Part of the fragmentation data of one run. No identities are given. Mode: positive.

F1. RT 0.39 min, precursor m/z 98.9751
peak_list <- data.frame(mz = c(98.8153, 98.9743),
  intensity = c(1.84, 100.00))

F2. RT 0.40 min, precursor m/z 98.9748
peak_list <- data.frame(mz = c(98.9752, 99.0789),
  intensity = c(100.00, 1.78))

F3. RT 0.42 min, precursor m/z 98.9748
peak_list <- data.frame(mz = c(87.0008, 98.9748),
  intensity = c(5.36, 100.00))

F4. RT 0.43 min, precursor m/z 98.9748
peak_list <- data.frame(mz = c(97.9680, 98.9751, 99.0011),
  intensity = c(2.52, 100.00, 3.46))

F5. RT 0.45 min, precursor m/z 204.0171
peak_list <- data.frame(mz = c(98.9749, 102.9696, 116.9863, 135.0017, 140.0013, 144.9801, 145.0076, 146.0170, 150.9523, 158.9722, 158.9937, 163.0192, 174.9839, 176.9812, 177.0110, 181.0011, 184.9695, 195.0185),
  intensity = c(100.00, 25.49, 52.39, 24.04, 26.44, 32.69, 22.60, 14.90, 17.31, 39.89, 21.63, 26.44, 28.86, 46.14, 63.48, 36.55, 13.94, 50.00))

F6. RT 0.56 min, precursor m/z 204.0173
peak_list <- data.frame(mz = c(98.9752, 116.9827, 132.9583, 140.0030, 144.9811, 156.9859, 158.0066, 158.9746, 161.0903, 162.0918, 162.9904, 176.0195, 176.9825, 177.0074, 181.0007, 182.9861, 194.0938, 195.0203),
  intensity = c(100.00, 11.83, 24.73, 13.98, 15.42, 11.47, 17.57, 46.24, 10.39, 12.19, 26.17, 18.99, 75.29, 31.91, 26.51, 10.75, 14.70, 19.71))

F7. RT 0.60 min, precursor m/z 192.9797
peak_list <- data.frame(mz = c(114.9478, 116.9834, 118.9772, 132.9564, 142.9452, 148.9868, 150.9634, 152.9542, 153.9742, 155.9492, 158.9399, 158.9955, 169.0022, 169.9912, 174.9645, 175.9466, 188.0285, 192.9762),
  intensity = c(8.13, 8.54, 9.35, 100.00, 7.72, 9.75, 47.56, 8.54, 6.51, 9.35, 8.54, 13.42, 14.64, 8.94, 9.35, 9.35, 14.23, 21.95))

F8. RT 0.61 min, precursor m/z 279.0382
peak_list <- data.frame(mz = c(98.9750, 99.9804, 132.9542, 135.9263, 153.0344, 158.9948, 160.0003, 174.9839, 175.9961, 176.9684, 177.0102, 178.0085, 195.0175, 213.0271, 237.0246, 238.0258, 255.0099, 260.9550),
  intensity = c(100.00, 12.73, 13.21, 14.15, 15.56, 76.42, 34.42, 15.56, 14.62, 13.68, 76.90, 10.85, 49.54, 11.79, 39.62, 12.73, 18.40, 15.56))

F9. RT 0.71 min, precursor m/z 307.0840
peak_list <- data.frame(mz = c(76.0377, 84.0436, 130.0485, 130.0713, 140.0176, 179.0524, 187.0345, 207.0158, 231.0415, 234.0600, 243.0467, 245.1612, 257.0748, 265.0294, 267.0638, 288.0815, 305.2141, 307.0828),
  intensity = c(19.13, 92.72, 100.00, 9.69, 14.04, 33.89, 11.14, 14.77, 22.77, 13.81, 11.62, 11.14, 13.81, 12.59, 10.17, 10.41, 15.26, 99.76))

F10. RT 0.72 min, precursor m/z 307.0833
peak_list <- data.frame(mz = c(76.0391, 84.0422, 98.9736, 130.0488, 131.0456, 177.0330, 179.0482, 181.0332, 185.0395, 207.0175, 219.0101, 225.0299, 231.0534, 235.0171, 243.0494, 267.0503, 276.0712, 307.0853),
  intensity = c(19.63, 26.61, 8.07, 100.00, 11.93, 12.48, 9.54, 8.99, 9.17, 11.56, 6.60, 9.54, 8.99, 14.49, 8.81, 10.27, 11.93, 65.33))

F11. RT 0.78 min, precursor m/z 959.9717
peak_list <- data.frame(mz = c(269.9678, 550.7180, 556.8505, 708.8926, 754.7527, 758.2313, 765.2538, 766.4073, 773.9825, 789.6685, 790.0000, 790.8182, 848.2631, 864.5404, 902.0055, 922.0155, 957.9869, 959.9713),
  intensity = c(11.58, 8.88, 9.65, 8.88, 11.58, 10.42, 10.04, 10.04, 8.11, 11.20, 6.18, 9.27, 9.65, 10.04, 9.27, 8.88, 14.67, 100.00))

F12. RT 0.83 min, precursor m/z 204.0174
peak_list <- data.frame(mz = c(84.9563, 98.9759, 116.9860, 121.9671, 144.9768, 150.9655, 158.0132, 158.9748, 162.9987, 163.0185, 176.9835, 177.0039, 177.1207, 180.9950, 181.0273, 195.0161, 201.0286, 204.0178),
  intensity = c(11.67, 62.45, 32.50, 11.67, 9.78, 15.77, 22.08, 16.72, 10.41, 14.51, 100.00, 54.59, 14.20, 32.50, 26.81, 54.88, 14.20, 13.24))

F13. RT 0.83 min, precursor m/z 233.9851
peak_list <- data.frame(mz = c(128.9841, 130.9649, 131.9316, 132.9600, 134.9970, 148.9727, 150.9674, 152.9891, 163.0233, 172.9680, 174.9687, 191.9720, 192.9791, 193.0114, 193.0291, 209.9829, 210.9916, 212.1118),
  intensity = c(12.77, 20.42, 13.62, 61.72, 13.20, 17.87, 32.76, 13.20, 16.60, 14.04, 26.81, 54.49, 100.00, 17.44, 17.02, 40.43, 42.14, 17.02))

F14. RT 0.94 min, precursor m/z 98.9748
peak_list <- data.frame(mz = c(98.9751),
  intensity = c(100.00))

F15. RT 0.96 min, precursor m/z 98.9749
peak_list <- data.frame(mz = c(96.0070, 98.9752),
  intensity = c(3.22, 100.00))

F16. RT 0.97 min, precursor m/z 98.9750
peak_list <- data.frame(mz = c(97.9674, 98.9750, 99.0881),
  intensity = c(2.42, 100.00, 2.42))

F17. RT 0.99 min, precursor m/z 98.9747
peak_list <- data.frame(mz = c(97.0361, 98.9744),
  intensity = c(5.61, 100.00))

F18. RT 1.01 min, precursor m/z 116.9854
peak_list <- data.frame(mz = c(98.9739, 101.9627, 116.9861),
  intensity = c(100.00, 11.33, 20.00))

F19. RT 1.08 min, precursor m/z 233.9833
peak_list <- data.frame(mz = c(98.9725, 116.9843, 132.9579, 136.9335, 143.9955, 145.0335, 150.9661, 172.9765, 174.9698, 175.0188, 189.0033, 191.9713, 192.9802, 207.0214, 209.9812, 217.0427, 225.0210, 229.9475),
  intensity = c(15.28, 11.35, 100.00, 18.33, 22.27, 11.35, 25.32, 11.79, 45.85, 21.84, 12.23, 75.54, 80.76, 34.06, 28.39, 20.52, 13.10, 12.23))

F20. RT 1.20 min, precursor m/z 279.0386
peak_list <- data.frame(mz = c(98.9765, 116.9874, 146.9885, 157.9749, 158.9957, 176.0293, 176.9774, 177.0075, 177.9790, 189.0055, 193.0045, 194.9649, 195.0183, 207.0268, 209.0255, 237.0245, 246.0640, 253.2866),
  intensity = c(35.25, 49.78, 12.34, 11.46, 100.00, 11.46, 22.46, 87.21, 22.91, 23.35, 19.38, 11.46, 51.56, 15.42, 14.98, 52.44, 13.66, 14.10))

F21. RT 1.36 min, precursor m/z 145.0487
peak_list <- data.frame(mz = c(84.9557, 98.9746, 102.9691, 115.9698, 116.9847, 122.0243, 125.9841, 132.9989, 133.9840, 134.9933, 142.9886, 145.0478),
  intensity = c(17.74, 100.00, 37.43, 27.59, 54.20, 14.78, 15.76, 13.31, 15.27, 9.85, 9.85, 11.33))

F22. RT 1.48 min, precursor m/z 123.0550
peak_list <- data.frame(mz = c(116.9795, 123.0550),
  intensity = c(4.89, 100.00))

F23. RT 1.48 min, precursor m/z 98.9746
peak_list <- data.frame(mz = c(97.9664, 98.9752, 99.0418),
  intensity = c(3.19, 100.00, 3.31))

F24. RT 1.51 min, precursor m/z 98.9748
peak_list <- data.frame(mz = c(75.6737, 98.9750),
  intensity = c(4.79, 100.00))

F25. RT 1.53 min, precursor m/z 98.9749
peak_list <- data.frame(mz = c(81.9363, 98.9745),
  intensity = c(5.24, 100.00))

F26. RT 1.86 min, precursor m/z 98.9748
peak_list <- data.frame(mz = c(75.2463, 98.9749),
  intensity = c(2.26, 100.00))

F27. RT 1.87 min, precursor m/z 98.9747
peak_list <- data.frame(mz = c(98.9739, 99.3216),
  intensity = c(100.00, 2.23))

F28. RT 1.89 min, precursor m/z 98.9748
peak_list <- data.frame(mz = c(81.8121, 82.5400, 98.9748),
  intensity = c(2.25, 4.50, 100.00))

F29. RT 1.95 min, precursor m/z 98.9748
peak_list <- data.frame(mz = c(98.9746),
  intensity = c(100.00))

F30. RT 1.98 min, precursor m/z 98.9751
peak_list <- data.frame(mz = c(98.5086, 98.9749, 99.0050),
  intensity = c(5.47, 100.00, 4.01))

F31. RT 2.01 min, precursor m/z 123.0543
peak_list <- data.frame(mz = c(79.0514, 123.0550),
  intensity = c(5.83, 100.00))

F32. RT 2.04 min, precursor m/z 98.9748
peak_list <- data.frame(mz = c(98.5145, 98.9740),
  intensity = c(4.02, 100.00))

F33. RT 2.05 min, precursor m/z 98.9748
peak_list <- data.frame(mz = c(84.9683, 98.9749),
  intensity = c(4.26, 100.00))

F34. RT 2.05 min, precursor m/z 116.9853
peak_list <- data.frame(mz = c(88.9562, 98.9751, 116.9864),
  intensity = c(11.11, 100.00, 5.18))

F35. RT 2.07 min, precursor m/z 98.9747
peak_list <- data.frame(mz = c(88.5126, 98.9753),
  intensity = c(2.42, 100.00))

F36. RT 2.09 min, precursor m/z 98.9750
peak_list <- data.frame(mz = c(98.9752),
  intensity = c(100.00))

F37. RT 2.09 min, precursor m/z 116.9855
peak_list <- data.frame(mz = c(98.9750, 99.9781, 116.9851),
  intensity = c(100.00, 10.55, 50.20))

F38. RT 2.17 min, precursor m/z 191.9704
peak_list <- data.frame(mz = c(99.9774, 100.9433, 116.9812, 132.9582, 142.9355, 142.9566, 143.9914, 149.0054, 150.9674, 155.9798, 162.9689, 168.9258, 168.9614, 172.9717, 173.9572, 174.9911, 186.9324, 191.9700),
  intensity = c(9.88, 16.21, 18.58, 100.00, 10.28, 20.15, 9.48, 13.44, 45.46, 19.37, 24.11, 9.48, 11.86, 11.07, 9.48, 14.62, 11.07, 36.35))

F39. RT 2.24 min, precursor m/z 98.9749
peak_list <- data.frame(mz = c(86.0031, 98.9749),
  intensity = c(3.11, 100.00))

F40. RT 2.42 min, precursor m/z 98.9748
peak_list <- data.frame(mz = c(86.0042, 98.9752),
  intensity = c(2.02, 100.00))

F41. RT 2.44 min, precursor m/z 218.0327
peak_list <- data.frame(mz = c(98.9747, 116.9859, 131.9724, 133.9575, 140.0021, 146.9677, 155.9715, 157.9718, 158.0093, 158.9971, 174.9987, 177.0079, 191.0343, 193.9821, 195.0179, 196.0215, 196.9973, 218.0359),
  intensity = c(52.69, 38.31, 4.51, 12.18, 5.47, 5.47, 5.61, 7.93, 10.39, 33.25, 10.39, 80.32, 7.25, 7.53, 100.00, 4.79, 4.51, 9.17))

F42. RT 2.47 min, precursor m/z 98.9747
peak_list <- data.frame(mz = c(98.9746),
  intensity = c(100.00))

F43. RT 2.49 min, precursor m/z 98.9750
peak_list <- data.frame(mz = c(98.5395, 98.9748, 99.0314, 99.2921),
  intensity = c(2.43, 100.00, 2.52, 1.22))

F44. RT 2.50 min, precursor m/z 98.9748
peak_list <- data.frame(mz = c(98.9750),
  intensity = c(100.00))

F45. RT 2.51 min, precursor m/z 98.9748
peak_list <- data.frame(mz = c(98.9744, 99.0420),
  intensity = c(100.00, 4.04))

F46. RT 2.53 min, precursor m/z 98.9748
peak_list <- data.frame(mz = c(97.9656, 98.9753),
  intensity = c(1.84, 100.00))

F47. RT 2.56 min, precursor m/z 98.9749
peak_list <- data.frame(mz = c(96.5339, 98.9753),
  intensity = c(3.10, 100.00))

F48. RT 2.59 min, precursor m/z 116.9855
peak_list <- data.frame(mz = c(98.9746, 99.1247, 116.9846),
  intensity = c(82.08, 4.58, 100.00))

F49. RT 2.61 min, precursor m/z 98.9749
peak_list <- data.frame(mz = c(98.9466, 98.9748),
  intensity = c(3.58, 100.00))

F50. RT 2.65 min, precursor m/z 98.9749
peak_list <- data.frame(mz = c(98.6524, 98.9749),
  intensity = c(2.51, 100.00))

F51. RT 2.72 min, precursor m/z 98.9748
peak_list <- data.frame(mz = c(76.7207, 98.9753),
  intensity = c(3.85, 100.00))

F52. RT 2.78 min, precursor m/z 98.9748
peak_list <- data.frame(mz = c(98.9738, 99.0437),
  intensity = c(100.00, 5.21))

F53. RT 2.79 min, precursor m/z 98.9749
peak_list <- data.frame(mz = c(81.5193, 87.5241, 98.9748),
  intensity = c(3.27, 3.59, 100.00))

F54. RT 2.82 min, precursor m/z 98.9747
peak_list <- data.frame(mz = c(97.9943, 98.9750, 99.0937),
  intensity = c(4.20, 100.00, 4.02))

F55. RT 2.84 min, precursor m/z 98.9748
peak_list <- data.frame(mz = c(98.9539, 98.9759, 99.0583),
  intensity = c(3.88, 100.00, 1.80))

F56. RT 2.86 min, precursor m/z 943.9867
peak_list <- data.frame(mz = c(240.9641, 405.4551, 466.4693, 467.4717, 468.8020, 532.8739, 594.7112, 740.5921, 740.7377, 741.7911, 742.7266, 765.8063, 768.2719, 811.6763, 842.4348, 850.9615, 921.9805, 943.9880),
  intensity = c(7.12, 5.88, 7.74, 9.91, 7.43, 6.19, 6.19, 5.88, 6.50, 8.36, 10.22, 6.19, 6.50, 6.19, 10.22, 5.88, 6.50, 100.00))

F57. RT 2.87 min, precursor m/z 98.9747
peak_list <- data.frame(mz = c(80.9695, 98.9743),
  intensity = c(4.32, 100.00))

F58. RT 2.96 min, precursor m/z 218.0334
peak_list <- data.frame(mz = c(98.9753, 116.9821, 134.9960, 143.9563, 150.9814, 155.9733, 156.9773, 158.0120, 158.9989, 172.0008, 173.9863, 174.9831, 176.0176, 176.9839, 177.0056, 185.0093, 195.0185, 200.9846),
  intensity = c(100.00, 18.24, 24.32, 14.59, 8.81, 18.24, 9.42, 8.51, 20.97, 13.07, 25.83, 13.38, 7.90, 12.46, 74.46, 9.12, 96.04, 7.90))

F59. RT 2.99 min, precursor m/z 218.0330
peak_list <- data.frame(mz = c(98.9752, 116.9862, 134.9952, 140.0059, 150.9696, 156.9794, 158.0162, 158.9946, 173.9829, 174.9874, 175.9871, 177.0065, 188.9871, 193.9553, 194.0327, 195.0211, 200.9822, 201.0156),
  intensity = c(89.45, 37.60, 20.30, 13.90, 9.77, 15.04, 13.54, 50.39, 24.82, 13.54, 18.42, 100.00, 10.15, 10.53, 9.40, 87.21, 21.42, 10.53))

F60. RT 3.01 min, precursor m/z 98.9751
peak_list <- data.frame(mz = c(87.0020, 95.0088, 96.0084, 97.0209, 98.9757),
  intensity = c(4.64, 5.60, 4.00, 5.28, 100.00))

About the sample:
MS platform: maXis
Run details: run type: pooled QC
Title: CalTech murine model autism study
Repository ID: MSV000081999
